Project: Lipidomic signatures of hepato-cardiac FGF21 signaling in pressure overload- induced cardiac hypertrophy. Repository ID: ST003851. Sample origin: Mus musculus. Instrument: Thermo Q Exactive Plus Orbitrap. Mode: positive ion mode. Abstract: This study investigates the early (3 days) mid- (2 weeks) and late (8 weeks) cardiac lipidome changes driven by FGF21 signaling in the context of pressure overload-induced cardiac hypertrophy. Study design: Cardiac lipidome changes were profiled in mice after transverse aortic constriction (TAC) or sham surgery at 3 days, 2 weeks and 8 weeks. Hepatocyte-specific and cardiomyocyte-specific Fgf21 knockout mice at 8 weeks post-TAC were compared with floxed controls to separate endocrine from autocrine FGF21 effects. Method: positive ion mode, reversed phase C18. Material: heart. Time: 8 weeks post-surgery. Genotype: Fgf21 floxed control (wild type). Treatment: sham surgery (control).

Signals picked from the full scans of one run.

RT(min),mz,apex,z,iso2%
1.35,242.150,3.6e5,-,-
1.39,285.181,3.7e5,-,-
1.39,245.176,3.7e5,-,-
1.39,228.150,3.2e5,-,-
1.42,252.179,3.8e5,-,-
1.42,224.187,3.4e5,-,-
1.45,321.276,3.2e5,-,-
1.47,222.168,6.2e5,-,-
1.47,285.334,3.4e5,-,-
1.51,211.156,3.6e5,-,-
1.51,183.169,3.1e5,-,-
1.57,275.175,3.8e5,-,-
1.64,307.202,3.9e5,-,-
1.67,162.113,5.0e5,-,-
1.67,279.182,3.6e5,-,-
1.76,209.201,3.9e5,-,-
1.76,310.212,3.8e5,-,-
1.79,158.137,3.7e5,-,-
1.82,162.111,4.8e5,-,-
1.86,233.129,3.8e5,-,-
1.89,193.161,3.4e5,-,-
1.92,321.254,4.2e5,-,-
1.92,293.245,4.2e5,-,-
1.92,238.180,3.4e5,-,-
1.95,216.171,3.6e5,-,-
1.99,285.335,3.6e5,-,-
1.99,304.202,3.5e5,-,-
2.01,210.124,3.2e5,-,-
2.04,198.124,2.9e5,-,-
2.07,162.112,5.6e5,-,-
2.07,160.097,3.6e5,-,-
2.07,262.203,3.0e5,-,-
2.11,304.238,4.2e5,-,-
2.11,193.097,3.5e5,-,-
2.11,236.195,3.2e5,-,-
2.14,307.202,3.8e5,-,-
2.14,189.103,3.5e5,-,-
2.14,231.161,3.4e5,-,-
2.17,180.158,3.6e5,-,-
2.17,280.238,3.4e5,-,-
2.20,151.112,3.7e5,-,-
2.20,183.169,3.2e5,-,-
2.24,320.281,3.3e5,-,-
2.27,211.156,3.8e5,-,-
2.27,238.199,3.3e5,-,-
2.30,236.140,3.8e5,-,-
2.30,259.165,3.7e5,-,-
2.30,308.197,3.5e5,-,-
2.33,319.249,4.1e5,-,-
2.33,228.134,3.8e5,-,-
2.33,272.212,3.7e5,-,-
2.36,340.394,7.2e5,-,-
2.36,186.168,3.1e5,-,-
2.42,233.129,3.6e5,-,-
2.52,295.260,3.8e5,-,-
2.52,265.166,3.8e5,-,-
2.52,181.153,3.1e5,-,-
2.55,284.197,3.7e5,-,-
2.58,197.184,3.3e5,-,-
2.67,304.202,4.1e5,-,-
2.74,267.229,5.2e5,-,-
2.74,202.180,3.8e5,-,-
2.74,233.129,3.8e5,-,-
2.77,236.187,9.0e5,-,-
2.77,230.186,6.5e5,-,-
2.77,202.119,6.3e5,-,-
2.77,216.171,6.1e5,-,-
2.77,241.166,6.1e5,-,-
2.77,321.254,5.4e5,-,-
2.77,211.156,5.1e5,-,-
2.77,307.213,5.1e5,-,-
2.77,170.129,4.9e5,-,-
2.77,285.181,4.8e5,-,-
2.77,259.165,4.6e5,-,-
2.77,242.150,4.3e5,-,-
2.77,245.176,4.3e5,-,-
2.77,210.124,4.3e5,-,-
2.77,310.224,4.3e5,-,-
2.77,187.108,4.1e5,-,-
2.77,245.194,4.1e5,-,-
2.77,264.182,3.5e5,-,-
2.80,228.150,4.1e5,-,-
2.80,310.212,3.3e5,-,-
2.86,265.210,4.0e5,-,-
2.86,160.097,3.3e5,-,-
2.89,236.212,3.5e5,-,-
3.02,272.176,3.7e5,-,-
3.05,252.179,4.2e5,-,-
3.15,702.623,5.7e5,-,-
3.15,573.441,3.6e5,-,-
3.17,661.494,5.9e5,-,-
3.17,749.546,4.0e5,-,-
3.21,557.399,6.3e5,-,-
3.21,187.123,5.4e5,-,-
3.21,162.111,5.3e5,-,-
3.21,293.186,5.3e5,-,-
3.21,275.187,5.0e5,-,-
3.21,262.199,4.7e5,-,-
3.21,265.166,4.1e5,-,-
3.21,319.261,4.0e5,-,-
3.24,216.171,4.4e5,-,-
3.24,180.158,4.2e5,-,-
3.24,543.384,3.9e5,-,-
3.27,396.332,5.2e5,-,-
3.27,236.140,4.2e5,-,-
3.30,317.234,4.7e5,-,-
3.30,157.097,4.1e5,-,-
3.30,238.180,3.9e5,-,-
3.37,838.561,6.7e5,-,-
3.37,817.723,4.2e5,-,-
3.37,188.165,4.1e5,-,-
3.40,152.071,4.1e5,-,-
3.43,340.394,6.0e5,-,-
3.43,617.467,4.5e5,-,-
3.43,284.197,4.2e5,-,-
3.43,160.097,4.2e5,-,-
3.46,238.107,5.0e5,-,-
3.49,880.621,4.4e5,-,-
3.49,170.137,4.4e5,-,-
3.49,170.129,4.1e5,-,-
3.52,253.227,5.4e5,-,-
3.58,280.221,3.9e5,-,-
3.65,296.233,6.0e5,-,-
3.65,309.217,5.3e5,-,-
3.65,252.179,4.5e5,-,-
3.65,193.153,4.0e5,-,-
3.65,198.197,3.8e5,-,-
3.65,197.184,3.7e5,-,-
3.68,238.180,3.9e5,-,-
3.68,189.102,3.8e5,-,-
3.71,193.161,5.2e5,-,-
3.71,224.187,4.4e5,-,-
3.73,268.238,4.7e5,-,-
3.73,202.180,4.3e5,-,-
3.77,178.108,4.6e5,-,-
3.80,222.168,8.2e5,-,-
3.80,543.384,4.5e5,-,-
3.80,209.201,4.3e5,-,-
3.83,682.655,4.7e5,-,-
3.83,304.202,4.4e5,-,-
3.83,275.175,4.3e5,-,-
3.86,705.520,4.5e5,-,-
3.86,310.224,4.2e5,-,-
3.86,157.097,4.0e5,-,-
3.86,221.201,4.0e5,-,-
3.93,152.126,5.0e5,-,-
3.93,159.113,4.7e5,-,-
3.93,817.724,4.5e5,-,-
3.93,228.150,4.4e5,-,-
3.93,188.165,4.3e5,-,-
3.93,186.128,4.3e5,-,-
3.93,267.229,3.8e5,-,-
3.96,304.238,5.4e5,-,-
3.96,281.222,5.2e5,-,-
3.96,253.210,5.1e5,-,-
3.96,256.191,4.6e5,-,-
3.96,228.134,4.5e5,-,-
3.96,331.249,4.5e5,-,-
3.96,259.165,4.1e5,-,-
3.99,187.108,4.3e5,-,-
3.99,238.199,4.0e5,-,-
3.99,241.166,4.0e5,-,-
3.99,242.150,3.8e5,-,-
4.01,285.237,5.4e5,-,-
4.01,283.238,4.7e5,-,-
4.01,272.212,4.3e5,-,-
4.05,284.197,3.7e5,-,-
4.08,308.197,4.8e5,-,-
4.08,178.086,4.4e5,-,-
4.08,151.112,4.0e5,-,-
4.11,319.249,5.2e5,-,-
4.11,245.194,4.7e5,-,-
4.11,275.175,4.2e5,-,-
4.11,310.212,4.2e5,-,-
4.11,263.195,4.0e5,-,-
4.14,320.281,4.3e5,-,-
4.14,158.137,3.9e5,-,-
4.17,236.212,4.5e5,-,-
4.17,157.097,3.8e5,-,-
4.21,293.197,5.4e5,-,-
4.24,162.103,4.3e5,-,-
4.27,197.184,4.2e5,-,-
4.27,241.166,3.9e5,-,-
4.30,162.113,6.6e5,-,-
4.30,252.179,4.4e5,-,-
4.30,254.206,4.2e5,-,-
4.33,180.158,4.1e5,-,-
4.36,160.097,4.5e5,-,-
4.39,307.249,5.4e5,-,-
4.42,193.161,4.4e5,-,-
4.49,293.245,5.1e5,-,-
4.49,313.212,4.1e5,-,-
4.52,198.197,4.0e5,-,-
4.55,161.116,5.4e5,-,-
4.57,268.238,4.5e5,-,-
4.57,187.108,4.3e5,-,-
4.67,228.150,4.3e5,-,-
4.67,265.166,4.2e5,-,-
4.70,218.154,4.8e5,-,-
4.70,228.134,3.9e5,-,-
4.70,224.187,3.9e5,-,-
4.74,211.155,4.3e5,-,-
4.77,826.537,9.4e5,-,-
4.77,193.097,4.7e5,-,-
4.77,186.128,3.8e5,-,-
4.80,864.591,8.3e5,-,-
4.80,162.112,5.6e5,-,-
4.80,239.158,4.7e5,-,-
4.80,183.157,4.7e5,-,-
4.80,170.137,4.3e5,-,-
4.80,331.249,4.2e5,-,-
4.80,152.071,3.8e5,-,-
4.83,252.179,5.7e5,-,-
4.83,321.276,5.2e5,-,-
4.83,340.394,4.8e5,-,-
4.95,1051.723,6.1e5,-,-
4.99,888.623,6.4e5,-,-
5.05,152.126,4.1e5,-,-
5.11,162.112,5.5e5,-,-
5.11,271.165,5.1e5,-,-
5.11,283.238,4.6e5,-,-
5.11,252.179,4.1e5,-,-
5.14,319.249,4.8e5,-,-
5.14,159.113,4.4e5,-,-
5.20,193.161,4.5e5,-,-
5.24,816.720,7.4e5,-,-
5.27,800.726,9.6e5,-,-
5.27,256.191,5.0e5,-,-
5.30,261.215,5.4e5,-,-
5.30,262.199,5.3e5,-,-
5.30,224.187,4.4e5,-,-
5.33,649.520,6.6e5,-,-
5.33,283.202,4.6e5,-,-
5.37,245.194,4.8e5,-,-
5.39,293.186,4.6e5,-,-
5.39,705.520,4.4e5,-,-
5.42,197.201,5.1e5,-,-
5.42,239.158,4.7e5,-,-
5.42,252.182,4.6e5,-,-
5.45,266.139,5.9e5,-,-
5.45,162.112,5.4e5,-,-
5.45,171.113,5.3e5,-,-
5.45,291.207,5.0e5,-,-
5.48,187.123,5.4e5,-,-
5.48,200.184,5.3e5,-,-
5.48,183.121,5.1e5,-,-
5.52,228.150,4.1e5,-,-
5.55,230.150,7.3e5,-,-
5.55,322.213,5.3e5,-,-
5.55,162.103,4.9e5,-,-
5.58,788.560,6.7e5,-,-
5.58,317.234,4.5e5,-,-
5.58,208.153,4.4e5,-,-
5.62,201.139,5.8e5,-,-
5.62,180.113,5.5e5,-,-
5.62,880.622,5.0e5,-,-
5.62,218.154,4.9e5,-,-
5.62,238.107,4.9e5,-,-
5.62,265.210,4.2e5,-,-
5.62,617.467,3.9e5,-,-
5.65,212.148,5.3e5,-,-
5.65,792.570,5.2e5,-,-
5.65,154.142,5.1e5,-,-
5.65,230.186,4.9e5,-,-
5.65,304.238,4.5e5,-,-
5.67,285.334,5.2e5,-,-
5.67,300.207,5.1e5,-,-
5.67,309.217,4.5e5,-,-
5.67,340.394,4.4e5,-,-
5.67,661.494,4.2e5,-,-
5.67,253.210,4.0e5,-,-
5.67,285.181,3.8e5,-,-
5.70,282.218,4.5e5,-,-
5.70,193.161,4.3e5,-,-
5.80,805.812,7.4e5,-,-
5.83,201.764,1.1e6,-,-
5.83,226.120,8.3e5,-,-
5.87,928.593,9.8e5,-,-
5.87,1027.724,6.3e5,-,-
5.90,764.558,8.5e5,-,-
5.90,864.624,7.3e5,-,-
5.90,1058.728,7.1e5,-,-
5.93,385.274,9.6e5,-,-
5.93,685.625,8.7e5,-,-
5.96,162.112,8.0e5,-,-
5.96,157.170,5.5e5,-,-
5.96,209.176,4.9e5,-,-
5.96,160.097,4.3e5,-,-
5.96,197.201,4.1e5,-,-
5.96,255.182,4.1e5,-,-
6.02,208.170,4.5e5,-,-
6.02,289.202,4.5e5,-,-
6.02,193.097,3.8e5,-,-
6.06,167.126,1.1e6,-,-
6.06,163.131,5.3e5,-,-
6.06,225.123,5.0e5,-,-
6.06,161.116,4.8e5,-,-
6.06,179.137,4.2e5,-,-
6.06,304.238,4.2e5,-,-
6.09,275.212,5.1e5,-,-
6.09,163.087,4.6e5,-,-
6.09,290.186,3.9e5,-,-
6.09,233.128,3.7e5,-,-
6.12,266.198,5.5e5,-,-
6.12,162.112,5.4e5,-,-
6.12,207.169,5.4e5,-,-
6.12,266.139,5.3e5,-,-
6.12,269.197,4.9e5,-,-
6.12,243.186,4.7e5,-,-
6.12,185.201,4.7e5,-,-
6.12,213.168,4.7e5,-,-
6.12,170.165,4.5e5,-,-
6.12,277.155,4.5e5,-,-
6.12,320.233,4.5e5,-,-
6.12,279.237,4.5e5,-,-
6.12,322.212,4.4e5,-,-
6.12,275.187,4.2e5,-,-
6.12,170.137,4.1e5,-,-
6.16,230.150,5.9e5,-,-
6.16,396.332,5.1e5,-,-
6.16,253.222,4.7e5,-,-
6.16,271.165,4.7e5,-,-
6.16,309.228,4.7e5,-,-
6.16,220.153,4.7e5,-,-
6.16,200.184,4.4e5,-,-
6.16,294.181,4.1e5,-,-
6.16,302.223,4.0e5,-,-
6.19,786.504,9.9e5,-,-
6.19,792.716,7.2e5,1,-
6.19,200.140,6.0e5,-,-
6.19,281.222,5.1e5,-,-
6.19,275.175,4.9e5,-,-
6.19,293.245,4.7e5,-,-
6.19,801.728,4.5e5,-,-
6.22,307.213,4.5e5,-,-
6.28,911.577,8.6e5,-,-
6.28,840.623,4.7e5,-,-
6.31,804.554,6.4e5,-,-
6.35,768.594,7.8e5,-,-
6.35,686.629,4.9e5,-,-
6.38,800.725,8.6e5,-,-
6.38,702.624,4.7e5,-,-
6.38,243.186,3.2e5,-,-
6.41,187.123,4.6e5,-,-
6.45,736.586,8.3e5,-,-
6.45,209.176,4.2e5,-,-
6.45,202.180,4.2e5,-,-
6.48,880.592,1.1e6,-,-
6.48,863.566,9.9e5,-,-
6.60,780.553,1.1e6,1,-
6.64,238.107,4.3e5,-,-
6.67,838.561,1.1e6,-,-
6.67,162.112,5.4e5,-,-
6.67,262.199,4.7e5,-,-
6.67,320.244,4.4e5,-,-
6.70,225.123,5.1e5,-,-
6.70,155.154,5.0e5,-,-
6.70,300.207,4.3e5,-,-
6.73,180.158,3.8e5,-,-
6.77,152.144,4.8e5,-,-
6.80,309.217,4.6e5,-,-
6.83,788.545,1.1e6,-,-
6.83,253.239,4.5e5,-,-
6.83,293.245,4.3e5,-,-
6.86,814.573,8.3e5,-,-
6.86,266.139,5.1e5,-,-
6.86,208.170,4.5e5,-,-
6.89,291.207,5.2e5,-,-
6.89,200.184,4.5e5,-,-
6.92,168.150,1.0e6,-,-
6.92,157.170,4.7e5,-,-
6.92,282.218,4.7e5,-,-
6.95,220.153,5.0e5,-,-
6.98,209.184,5.5e5,-,-
6.98,253.210,4.9e5,-,-
6.98,154.142,4.8e5,-,-
7.02,812.609,9.2e5,-,-
7.02,261.242,4.1e5,-,-
7.05,692.560,7.9e5,-,-
7.05,255.181,6.3e5,-,-
7.08,604.539,8.8e5,-,-
7.08,309.228,6.0e5,-,-
7.08,277.155,5.5e5,-,-
7.11,229.174,1.2e6,-,-
7.11,526.294,1.1e6,-,-
7.11,225.123,6.1e5,-,-
7.14,282.181,1.1e6,-,-
7.14,233.176,1.1e6,-,-
7.14,860.618,8.6e5,-,-
7.14,209.176,5.9e5,-,-
7.14,193.145,5.3e5,-,-
7.14,309.217,5.2e5,-,-
7.14,702.624,5.0e5,-,-
7.14,281.222,4.6e5,-,-
7.17,231.149,1.2e6,-,-
7.17,301.239,1.2e6,-,-
7.17,251.195,1.0e6,-,-
7.17,893.639,9.2e5,-,-
7.17,253.222,6.2e5,-,-
7.17,279.237,5.5e5,-,-
